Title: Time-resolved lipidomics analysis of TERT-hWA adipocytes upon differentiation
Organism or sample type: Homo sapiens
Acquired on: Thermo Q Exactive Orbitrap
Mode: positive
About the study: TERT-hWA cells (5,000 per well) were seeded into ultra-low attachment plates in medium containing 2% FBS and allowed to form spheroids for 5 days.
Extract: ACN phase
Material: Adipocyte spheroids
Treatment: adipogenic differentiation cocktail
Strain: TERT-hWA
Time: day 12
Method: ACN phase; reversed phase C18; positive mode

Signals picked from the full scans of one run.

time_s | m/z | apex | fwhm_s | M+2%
647 | 768.4898 | 8.6e4 | 13 | -
647 | 812.5407 | 7.9e4 | 14 | -
649 | 792.6049 | 1.6e5 | 16 | 66
649 | 745.4948 | 1.4e5 | 16 | -
649 | 753.4236 | 1.3e5 | 11 | -
649 | 786.4635 | 1.3e5 | 14 | -
649 | 824.5241 | 1.2e5 | 11 | -
649 | 777.5662 | 1.2e5 | 19 | -
649 | 796.5266 | 1.1e5 | 16 | -
649 | 767.6275 | 6.2e4 | 16 | -
649 | 556.4939 | 5.7e4 | 14 | -
649 | 572.4888 | 5.3e4 | 11 | -
649 | 776.4346 | 4.6e4 | 11 | -
649 | 253.2161 | 4.6e4 | 170 | -
649 | 326.2539 | 4.1e4 | 24 | -
649 | 548.5046 | 3.9e4 | 27 | -
652 | 1075.7133 | 1.8e5 | 16 | 39
652 | 721.5077 | 1.6e5 | 13 | -
652 | 301.9005 | 4.7e4 | 40 | -
654 | 608.5258 | 1.1e5 | 22 | -
654 | 580.4945 | 8.6e4 | 22 | -
654 | 270.3158 | 5.7e4 | 22 | -
654 | 283.1752 | 3.7e4 | 24 | -
657 | 585.4497 | 1.2e5 | 19 | -
657 | 668.6199 | 6.5e4 | 32 | -
657 | 480.3537 | 5.0e4 | 43 | -
657 | 299.2584 | 4.3e4 | 148 | -
657 | 276.2171 | 4.0e4 | 52 | -
657 | 327.3817 | 3.6e4 | 40 | -
660 | 834.6004 | 1.7e5 | 24 | -
660 | 740.5572 | 9.4e4 | 38 | -
660 | 692.5591 | 6.3e4 | 24 | -
660 | 769.5938 | 6.0e4 | 43 | -
663 | 306.1915 | 4.9e4 | 329 | -
663 | 332.9158 | 4.0e4 | 19 | -
665 | 730.5754 | 9.5e4 | 48 | -
665 | 708.8207 | 4.2e4 | 22 | -
665 | 271.2270 | 4.2e4 | 16 | -
665 | 818.7820 | 3.8e4 | 21 | -
673 | 378.3582 | 6.6e4 | 276 | -
673 | 350.2177 | 5.4e4 | 441 | -
673 | 276.2172 | 4.7e4 | 19 | -
673 | 567.8928 | 3.7e4 | 21 | -
676 | 560.4716 | 1.2e5 | 13 | -
676 | 518.5154 | 7.3e4 | 19 | -
676 | 553.3699 | 6.5e4 | 11 | -
676 | 576.5565 | 5.0e4 | 16 | -
676 | 408.3111 | 3.9e4 | 40 | -
679 | 760.6435 | 1.4e5 | 21 | -
679 | 538.5202 | 1.4e5 | 13 | -
679 | 560.5022 | 1.3e5 | 13 | -
679 | 766.5359 | 1.3e5 | 19 | -
679 | 876.5699 | 9.4e4 | 29 | -
679 | 1054.5181 | 4.8e4 | 16 | -
679 | 462.1472 | 4.6e4 | 43 | -
679 | 770.6049 | 4.2e4 | 19 | -
679 | 389.3463 | 4.2e4 | 27 | -
679 | 360.2375 | 4.1e4 | 35 | -
679 | 450.3218 | 3.7e4 | 27 | -
681 | 359.2543 | 4.8e4 | 201 | -
681 | 420.2603 | 4.3e4 | 142 | -
681 | 832.5850 | 3.9e4 | 13 | -
681 | 342.3005 | 3.6e4 | 54 | -
684 | 760.5288 | 1.6e5 | 27 | -
684 | 918.5434 | 1.3e5 | 27 | -
684 | 840.5263 | 7.5e4 | 24 | -
684 | 783.0704 | 7.2e4 | 16 | -
684 | 760.4934 | 6.7e4 | 24 | -
684 | 986.5297 | 6.2e4 | 27 | -
684 | 352.2335 | 4.9e4 | 322 | -
684 | 326.2541 | 3.6e4 | 19 | -
687 | 798.5410 | 1.3e5 | 21 | -
687 | 830.4912 | 1.1e5 | 16 | -
687 | 898.4786 | 7.6e4 | 13 | -
687 | 779.0813 | 5.8e4 | 16 | -
687 | 393.2884 | 5.8e4 | 46 | -
687 | 404.2647 | 3.9e4 | 29 | -
687 | 560.4242 | 3.4e4 | 29 | -
689 | 790.5343 | 1.7e5 | 13 | -
689 | 812.5184 | 7.4e4 | 11 | -
689 | 824.5350 | 4.3e4 | 19 | -
692 | 794.5697 | 1.0e5 | 19 | -
692 | 692.5230 | 6.6e4 | 13 | -
692 | 328.3213 | 5.1e4 | 351 | -
695 | 737.5805 | 5.2e4 | 21 | -
695 | 366.2643 | 4.7e4 | 13 | -
695 | 286.2016 | 4.2e4 | 48 | -
697 | 738.6244 | 7.7e4 | 11 | -
697 | 778.5734 | 5.7e4 | 11 | -
697 | 318.2279 | 5.4e4 | 300 | -
697 | 283.1155 | 4.3e4 | 21 | -
697 | 390.2493 | 4.1e4 | 59 | -
697 | 373.0699 | 4.1e4 | 56 | -
697 | 548.5049 | 4.0e4 | 24 | -
700 | 373.1396 | 4.6e4 | 166 | -
700 | 627.2176 | 3.7e4 | 13 | -
700 | 316.2487 | 3.7e4 | 16 | -
700 | 297.1688 | 3.4e4 | 13 | -
705 | 360.3112 | 4.5e4 | 56 | -
705 | 409.2723 | 4.0e4 | 21 | -
708 | 748.5858 | 8.6e4 | 46 | -
714 | 1096.0469 | 1.4e5 | 11 | -
714 | 596.6102 | 9.1e4 | 19 | -
714 | 537.5029 | 5.4e4 | 11 | -
714 | 330.1703 | 3.7e4 | 24 | -
714 | 273.1390 | 3.6e4 | 24 | -
714 | 288.9223 | 3.6e4 | 24 | -
714 | 335.1749 | 3.5e4 | 24 | -
714 | 402.8250 | 3.4e4 | 22 | -
716 | 436.8710 | 1.3e5 | 354 | -
716 | 949.7952 | 7.7e4 | 16 | -
716 | 443.3349 | 4.2e4 | 43 | -
716 | 327.3820 | 4.1e4 | 43 | -
716 | 311.1846 | 3.5e4 | 43 | -
719 | 532.5311 | 7.6e4 | 19 | -
719 | 800.6168 | 6.2e4 | 35 | -
719 | 276.1194 | 5.1e4 | 268 | -
719 | 312.2529 | 5.0e4 | 164 | -
719 | 284.1861 | 4.3e4 | 188 | -
719 | 329.2303 | 3.7e4 | 43 | -
719 | 408.3109 | 3.5e4 | 16 | -
722 | 712.2350 | 1.7e5 | 13 | 48
722 | 750.5370 | 9.4e4 | 13 | -
722 | 685.2657 | 7.0e4 | 11 | -
722 | 494.8304 | 6.8e4 | 407 | -
722 | 258.2068 | 4.7e4 | 137 | -
722 | 286.2017 | 4.5e4 | 89 | -
722 | 470.8124 | 4.2e4 | 19 | -
722 | 480.1585 | 3.5e4 | 11 | -
722 | 628.1942 | 3.5e4 | 27 | -
722 | 777.8132 | 3.5e4 | 19 | -
724 | 770.6066 | 1.5e5 | 40 | -
724 | 610.5415 | 1.0e5 | 16 | -
724 | 415.1860 | 4.6e4 | 134 | -
724 | 295.1157 | 4.2e4 | 102 | -
724 | 422.3850 | 3.5e4 | 19 | -
727 | 615.4964 | 1.4e5 | 13 | -
730 | 474.4890 | 7.1e4 | 19 | -
730 | 794.6061 | 4.2e4 | 21 | -
730 | 455.3142 | 4.2e4 | 92 | -
732 | 778.5746 | 6.7e4 | 21 | -
732 | 774.5438 | 6.7e4 | 13 | -
732 | 346.0322 | 3.5e4 | 27 | -
735 | 563.4657 | 8.0e4 | 11 | -
735 | 814.4962 | 6.3e4 | 16 | -
735 | 766.5748 | 6.0e4 | 43 | -
735 | 309.2839 | 4.0e4 | 57 | -
735 | 336.2384 | 3.8e4 | 126 | -
735 | 360.2375 | 3.5e4 | 24 | -
738 | 724.4904 | 1.1e5 | 11 | -
738 | 355.2810 | 3.5e4 | 56 | -
740 | 641.5129 | 1.2e5 | 16 | -
740 | 636.5576 | 1.1e5 | 16 | -
740 | 630.8057 | 4.4e4 | 244 | -
743 | 772.6220 | 1.4e5 | 46 | -
743 | 397.1842 | 3.9e4 | 43 | -
746 | 462.1473 | 4.0e4 | 24 | -
748 | 342.3008 | 3.9e4 | 32 | -
751 | 276.1809 | 4.4e4 | 129 | -
754 | 770.5700 | 1.0e5 | 16 | -
754 | 562.8182 | 5.7e4 | 319 | -
754 | 297.1314 | 4.4e4 | 94 | -
754 | 343.1733 | 4.3e4 | 110 | -
754 | 698.7923 | 3.9e4 | 27 | -
754 | 302.2330 | 3.6e4 | 35 | -
754 | 717.5627 | 3.5e4 | 11 | -
756 | 389.3466 | 4.3e4 | 27 | -
756 | 379.2530 | 3.2e4 | 33 | -
756 | 427.8473 | 3.1e4 | 30 | -
759 | 785.6542 | 1.8e5 | 57 | -
759 | 300.2539 | 4.2e4 | 57 | -
759 | 820.7789 | 3.5e4 | 30 | -
762 | 814.6331 | 1.8e5 | 54 | -
762 | 551.5522 | 5.7e4 | 11 | -
765 | 720.5909 | 1.2e5 | 46 | -
765 | 546.5469 | 4.2e4 | 11 | -
765 | 536.8036 | 4.1e4 | 16 | -
765 | 604.7909 | 3.1e4 | 25 | -
767 | 421.8891 | 4.0e4 | 35 | -
767 | 390.2490 | 3.8e4 | 22 | -
767 | 399.3085 | 3.2e4 | 22 | -
770 | 610.5409 | 9.2e4 | 11 | -
770 | 631.4923 | 4.1e4 | 14 | -
773 | 408.3111 | 3.6e4 | 59 | -
776 | 768.5526 | 6.5e4 | 13 | -
776 | 708.8204 | 4.8e4 | 215 | -
776 | 717.5632 | 4.8e4 | 11 | -
776 | 309.1677 | 4.1e4 | 86 | -
778 | 488.5043 | 6.1e4 | 27 | -
781 | 810.5996 | 1.1e5 | 43 | -
781 | 444.2872 | 3.5e4 | 11 | -
784 | 572.8478 | 8.0e4 | 298 | -
786 | 419.3523 | 1.2e5 | 16 | -
786 | 548.4605 | 9.9e4 | 13 | -
786 | 763.6044 | 5.7e4 | 37 | -
786 | 377.3268 | 4.9e4 | 209 | -
786 | 393.2879 | 4.4e4 | 27 | -
786 | 381.3412 | 3.6e4 | 32 | -
789 | 943.7369 | 1.1e5 | 21 | -
789 | 759.6388 | 9.0e4 | 32 | -
789 | 590.5525 | 7.8e4 | 21 | -
789 | 698.7920 | 4.6e4 | 19 | -
789 | 384.3477 | 4.2e4 | 70 | -
789 | 330.2641 | 3.8e4 | 19 | -
789 | 954.7569 | 3.7e4 | 62 | -
792 | 402.8249 | 4.5e4 | 38 | -
792 | 400.8280 | 4.2e4 | 59 | -
792 | 1032.7736 | 3.9e4 | 56 | -
794 | 786.2543 | 1.2e5 | 11 | -
794 | 462.1472 | 5.1e4 | 49 | -
794 | 326.2689 | 4.1e4 | 73 | -
794 | 389.3465 | 4.1e4 | 32 | -
797 | 754.5760 | 1.4e5 | 16 | -
797 | 456.2304 | 5.3e4 | 513 | -
797 | 277.1420 | 4.0e4 | 65 | -
797 | 316.2486 | 3.8e4 | 24 | -
797 | 845.8002 | 3.6e4 | 38 | -
797 | 390.2492 | 3.5e4 | 13 | -
800 | 756.5901 | 6.3e4 | 29 | -
800 | 402.3583 | 5.7e4 | 447 | -
800 | 776.8067 | 3.8e4 | 91 | -
800 | 284.9937 | 3.5e4 | 57 | -
802 | 427.8472 | 3.9e4 | 104 | -
802 | 672.5264 | 3.5e4 | 46 | -
805 | 799.6700 | 8.7e4 | 51 | -
808 | 407.2819 | 3.6e4 | 29 | -
808 | 328.2486 | 3.6e4 | 27 | -
808 | 626.2143 | 3.5e4 | 11 | -
810 | 652.6725 | 1.3e5 | 16 | -
810 | 638.6568 | 1.2e5 | 24 | -
810 | 596.6098 | 9.5e4 | 16 | -
810 | 640.8347 | 5.6e4 | 297 | -
813 | 624.6415 | 5.9e4 | 19 | -
813 | 320.2436 | 4.1e4 | 105 | -
813 | 271.1896 | 4.1e4 | 70 | -
816 | 612.5571 | 1.3e5 | 16 | -
816 | 326.2542 | 3.8e4 | 35 | -
816 | 330.2641 | 3.8e4 | 13 | -
816 | 286.2744 | 3.7e4 | 19 | -
816 | 381.3413 | 3.4e4 | 29 | -
818 | 752.5578 | 6.4e4 | 16 | -
818 | 468.8153 | 3.7e4 | 35 | -
821 | 538.1646 | 4.9e4 | 32 | -
824 | 591.4969 | 1.2e5 | 16 | -
824 | 300.2537 | 3.7e4 | 45 | -
826 | 327.3818 | 4.7e4 | 35 | -
826 | 803.5444 | 3.5e4 | 40 | -
829 | 296.2436 | 4.1e4 | 24 | -
829 | 255.1210 | 4.1e4 | 37 | -
829 | 273.1390 | 4.0e4 | 40 | -
829 | 406.3294 | 3.9e4 | 78 | -
829 | 283.1756 | 3.8e4 | 54 | -
832 | 772.6218 | 6.8e4 | 56 | -
832 | 373.0697 | 4.2e4 | 24 | -
832 | 427.2462 | 4.1e4 | 86 | -
832 | 336.2383 | 3.5e4 | 40 | -
837 | 252.1811 | 3.5e4 | 19 | -
842 | 536.8035 | 4.1e4 | 35 | -
842 | 332.0058 | 4.1e4 | 72 | -
842 | 293.2097 | 3.6e4 | 16 | -
842 | 344.0350 | 3.6e4 | 19 | -
845 | 810.6828 | 9.3e4 | 13 | -
845 | 797.6275 | 8.8e4 | 19 | -
845 | 832.6650 | 8.0e4 | 13 | -
845 | 792.6719 | 6.7e4 | 24 | -
845 | 553.1986 | 4.8e4 | 196 | -
845 | 322.2228 | 4.7e4 | 257 | -
845 | 312.2528 | 4.3e4 | 27 | -
848 | 835.6675 | 1.0e5 | 51 | -
848 | 468.8156 | 4.0e4 | 13 | -
848 | 294.2642 | 4.0e4 | 24 | -
848 | 260.1940 | 3.8e4 | 30 | -
848 | 328.2483 | 3.6e4 | 54 | -
850 | 659.5233 | 1.7e5 | 16 | -
850 | 279.1802 | 4.2e4 | 30 | -
856 | 836.6708 | 5.9e4 | 38 | -
856 | 355.2811 | 4.7e4 | 59 | -
856 | 276.8788 | 4.0e4 | 38 | -
856 | 353.1574 | 3.6e4 | 30 | -
856 | 295.9427 | 3.4e4 | 24 | -
859 | 604.7905 | 3.6e4 | 11 | -
861 | 278.1316 | 4.2e4 | 93 | -
861 | 321.2057 | 4.0e4 | 27 | -
861 | 400.8280 | 3.7e4 | 35 | -
864 | 513.3714 | 4.0e4 | 38 | -
864 | 381.3413 | 4.0e4 | 112 | -
867 | 702.4133 | 4.2e4 | 16 | -
869 | 431.2386 | 5.1e4 | 172 | -
869 | 284.1860 | 3.7e4 | 91 | -
872 | 693.8372 | 3.2e4 | 27 | -
875 | 359.2541 | 4.3e4 | 19 | -
875 | 455.3141 | 4.3e4 | 96 | -
877 | 373.1397 | 4.2e4 | 75 | -
877 | 480.1583 | 3.7e4 | 35 | -
880 | 286.2016 | 4.5e4 | 118 | -
880 | 327.3818 | 4.4e4 | 29 | -
880 | 353.1937 | 3.5e4 | 21 | -
883 | 322.2955 | 3.7e4 | 83 | -
885 | 409.2722 | 5.2e4 | 441 | -
885 | 462.1473 | 4.0e4 | 27 | -
885 | 1042.8033 | 3.9e4 | 24 | -
885 | 495.8342 | 3.8e4 | 53 | -
885 | 252.1809 | 3.5e4 | 21 | -
888 | 845.8006 | 5.4e4 | 77 | -
888 | 285.2427 | 3.8e4 | 53 | -
891 | 261.1311 | 4.2e4 | 43 | -
893 | 589.5562 | 3.9e4 | 21 | -
896 | 1032.7741 | 4.8e4 | 64 | -
896 | 582.8629 | 4.0e4 | 29 | -
896 | 330.2641 | 3.7e4 | 51 | -
896 | 346.0321 | 3.7e4 | 54 | -
899 | 800.3062 | 1.0e5 | 13 | -
899 | 489.8765 | 3.7e4 | 27 | -
901 | 645.5436 | 9.0e4 | 13 | -
901 | 375.2143 | 4.5e4 | 24 | -
901 | 353.1573 | 4.0e4 | 19 | -
901 | 429.3192 | 3.9e4 | 48 | -
901 | 954.7570 | 3.9e4 | 104 | -
904 | 694.7192 | 8.1e4 | 19 | -
904 | 631.5546 | 6.0e4 | 13 | -
904 | 300.2536 | 5.1e4 | 35 | -
907 | 312.2528 | 4.7e4 | 56 | -
907 | 309.2838 | 4.0e4 | 75 | -
909 | 268.1546 | 5.9e4 | 715 | -
909 | 342.3004 | 3.9e4 | 40 | -
912 | 619.5282 | 9.1e4 | 13 | -
912 | 359.2543 | 4.5e4 | 56 | -
912 | 468.8156 | 4.3e4 | 82 | -
912 | 601.4726 | 3.5e4 | 21 | -
915 | 682.5992 | 5.6e4 | 21 | -
915 | 286.2744 | 4.2e4 | 104 | -
915 | 562.5208 | 4.1e4 | 21 | -
915 | 402.8249 | 3.9e4 | 99 | -
917 | 252.1810 | 4.0e4 | 19 | -
920 | 468.8908 | 5.1e4 | 313 | -
920 | 703.8672 | 4.3e4 | 53 | -
920 | 708.8195 | 3.8e4 | 21 | -
920 | 399.2003 | 3.7e4 | 35 | -
920 | 631.8099 | 3.5e4 | 24 | -
920 | 672.5265 | 3.5e4 | 16 | -
923 | 427.2461 | 4.5e4 | 40 | -
923 | 327.3818 | 4.2e4 | 61 | -
925 | 366.2642 | 4.7e4 | 99 | -
925 | 538.1645 | 4.1e4 | 85 | -
925 | 344.0350 | 4.1e4 | 21 | -
925 | 536.8034 | 4.1e4 | 37 | -
925 | 563.8220 | 3.8e4 | 37 | -
928 | 801.6861 | 6.1e4 | 45 | -
928 | 338.2690 | 4.8e4 | 29 | -
928 | 415.1856 | 3.4e4 | 21 | -
931 | 341.1942 | 4.1e4 | 21 | -
933 | 271.0331 | 7.4e4 | 863 | -
933 | 305.2523 | 5.1e4 | 48 | -
933 | 279.1209 | 4.1e4 | 64 | -
936 | 536.8786 | 4.4e4 | 37 | -
936 | 432.9192 | 3.9e4 | 32 | -
936 | 311.2206 | 3.6e4 | 24 | -
941 | 389.3463 | 3.7e4 | 13 | -
944 | 462.1473 | 5.2e4 | 88 | -
944 | 310.2011 | 4.2e4 | 29 | -
944 | 276.1194 | 3.8e4 | 19 | -
944 | 439.8727 | 3.5e4 | 21 | -
947 | 834.6808 | 9.0e4 | 11 | -
947 | 812.6991 | 6.2e4 | 13 | -
947 | 276.2174 | 5.2e4 | 476 | -
947 | 344.0351 | 4.2e4 | 75 | -
947 | 322.2956 | 4.0e4 | 53 | -
949 | 346.0322 | 3.8e4 | 37 | -
949 | 613.1841 | 3.7e4 | 27 | -
955 | 489.8768 | 4.1e4 | 24 | -
957 | 283.1756 | 4.5e4 | 99 | -
957 | 337.1625 | 4.0e4 | 45 | -
963 | 765.5788 | 4.2e4 | 59 | -
963 | 379.2530 | 3.8e4 | 53 | -
965 | 304.2123 | 5.4e4 | 385 | -
965 | 318.2279 | 5.1e4 | 83 | -
965 | 320.2436 | 4.5e4 | 35 | -
965 | 336.2384 | 3.9e4 | 43 | -
968 | 326.2543 | 4.3e4 | 72 | -
968 | 417.3777 | 3.5e4 | 35 | -
971 | 393.2882 | 4.8e4 | 48 | -
971 | 322.2228 | 4.5e4 | 77 | -
971 | 505.3646 | 4.3e4 | 35 | -
971 | 837.6838 | 4.1e4 | 19 | -
973 | 688.2010 | 3.6e4 | 24 | -
973 | 703.8683 | 3.3e4 | 24 | -
976 | 601.4720 | 3.5e4 | 29 | -
976 | 468.8157 | 3.3e4 | 13 | -
979 | 375.2145 | 4.3e4 | 30 | -
979 | 495.8345 | 4.2e4 | 51 | -
979 | 285.2427 | 4.1e4 | 43 | -
979 | 312.2528 | 3.9e4 | 40 | -
981 | 330.1702 | 5.1e4 | 289 | -
984 | 626.2122 | 4.8e4 | 144 | -
984 | 399.2003 | 4.4e4 | 51 | -
987 | 556.9441 | 3.8e4 | 30 | -
987 | 432.9191 | 3.7e4 | 19 | -
987 | 283.9732 | 3.5e4 | 16 | -
989 | 300.2538 | 4.7e4 | 77 | -
989 | 289.1414 | 4.1e4 | 53 | -
